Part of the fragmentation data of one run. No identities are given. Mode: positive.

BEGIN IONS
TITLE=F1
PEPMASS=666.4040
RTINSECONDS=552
131.0875 59
133.0906 35
137.0919 41
183.1114 33
199.1017 37
238.1306 37
265.1187 36
273.1317 35
297.2898 81
319.1542 43
356.2828 33
398.1846 100
463.1393 40
502.6977 36
556.3632 44
579.1841 52
607.3607 36
609.2824 61
635.9988 72
637.6670 41
649.3599 55
652.3350 36
END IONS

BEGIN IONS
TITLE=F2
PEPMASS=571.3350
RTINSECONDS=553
117.0974 35
141.1641 29
185.1080 33
203.0862 34
221.1222 32
265.1765 37
282.1664 29
311.1394 35
323.1180 37
363.1412 40
409.2005 73
437.2155 34
439.2828 43
444.7868 40
479.2820 59
486.2329 43
487.1228 31
517.2797 44
527.2643 37
531.2989 100
535.3904 35
554.2766 34
END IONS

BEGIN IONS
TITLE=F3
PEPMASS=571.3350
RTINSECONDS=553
141.1682 10
174.0827 25
181.0777 9
221.1385 11
239.0695 13
330.2365 10
341.0766 11
343.1134 11
368.1646 17
371.2976 10
381.2409 9
419.2857 9
433.4884 38
440.9699 11
453.1263 9
470.1265 11
482.1975 16
511.2480 10
520.7812 17
534.5874 10
554.3423 9
571.3327 100
END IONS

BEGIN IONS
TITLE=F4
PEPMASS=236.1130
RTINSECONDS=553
69.0758 19
79.0610 16
106.0435 16
121.0991 18
121.1051 35
149.1210 20
167.0281 16
178.9191 16
193.0799 20
193.0855 38
194.0972 79
195.0929 29
195.1207 40
204.1027 17
206.0953 22
207.1009 100
207.1129 40
220.1095 58
221.1099 16
221.1198 60
221.1322 27
222.1285 21
END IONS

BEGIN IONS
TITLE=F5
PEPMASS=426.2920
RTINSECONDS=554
100.1109 7
100.1177 4
115.0391 13
122.1097 5
212.2053 8
294.2820 100
295.2868 23
312.2895 6
END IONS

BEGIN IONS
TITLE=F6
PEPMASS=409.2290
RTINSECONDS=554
119.0916 39
127.1134 33
173.0145 31
195.0743 26
197.0974 28
210.0424 26
212.1600 26
229.1248 77
250.1348 32
250.1442 36
251.1394 39
257.1226 100
259.1093 32
269.1503 33
278.1376 35
279.1461 52
283.2240 74
285.6927 42
316.1905 28
346.7334 41
363.2019 28
369.1868 59
END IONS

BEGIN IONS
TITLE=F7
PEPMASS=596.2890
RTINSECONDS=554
149.0197 52
165.0955 81
205.1174 71
212.1579 53
259.1193 50
289.1505 100
319.2184 79
326.2618 52
353.9771 50
357.1559 83
416.2989 55
440.3281 74
472.9285 71
494.1011 50
511.2338 65
518.1999 86
528.3660 62
551.2189 69
561.2510 62
574.3204 84
578.3119 53
579.3391 93
END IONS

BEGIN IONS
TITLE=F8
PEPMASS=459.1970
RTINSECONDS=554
121.1057 20
149.0277 24
182.1085 19
191.1265 20
195.9200 20
239.1199 19
256.1545 40
265.1110 25
269.0823 21
307.1100 22
318.1473 22
337.1508 35
341.1772 33
374.9558 23
377.1860 100
378.1782 34
393.8068 24
407.2371 20
419.1913 22
441.2210 20
442.4099 20
452.3589 21
END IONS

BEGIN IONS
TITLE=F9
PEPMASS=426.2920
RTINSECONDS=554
100.1096 9
100.1145 12
115.0374 8
177.1671 6
195.1728 8
212.1999 7
212.2103 9
277.1570 4
294.2803 100
295.2757 9
295.2907 9
312.2868 12
312.3035 4
END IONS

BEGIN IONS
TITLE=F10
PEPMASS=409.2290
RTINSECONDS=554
126.1364 7
130.0678 8
132.0840 11
181.0177 8
189.0467 7
209.0953 11
217.0987 8
233.1476 11
250.0801 14
250.1350 21
251.1466 100
257.1537 13
278.1295 27
279.1304 9
297.0837 7
304.1576 8
320.1160 7
343.1280 8
360.0278 10
366.2054 14
373.2729 8
391.3175 8
END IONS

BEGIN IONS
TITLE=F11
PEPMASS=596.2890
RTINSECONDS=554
208.1613 8
246.1114 12
269.1051 11
273.1367 11
289.1672 20
309.1084 11
329.1408 10
357.2086 9
392.6841 9
396.2584 13
403.0369 10
411.1865 9
437.1902 9
468.1784 10
469.2011 13
494.2270 11
537.2642 10
539.2271 14
555.2938 14
574.2898 8
578.2877 9
596.2960 100
END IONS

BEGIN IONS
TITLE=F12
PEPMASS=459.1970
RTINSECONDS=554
98.0787 21
157.1047 30
205.1337 36
211.0653 19
255.0682 15
295.2335 28
301.0457 16
326.2186 20
336.1578 32
356.2767 34
371.0832 28
376.1762 24
377.1836 100
377.2050 17
378.1790 39
378.2042 20
399.2034 34
400.1942 46
416.3012 17
429.2423 20
442.3438 23
459.1917 45
END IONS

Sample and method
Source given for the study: cover crops
Preparation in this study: Root exudates analyzed by UPLC coupled to Xevo G2-XS Q-TOF mass spectrometer in fast DDA mode.
Material: root exudate
Dataset: CoverCrop RootExudates LCMS/MS DDA
Tags: cover crops
Accession: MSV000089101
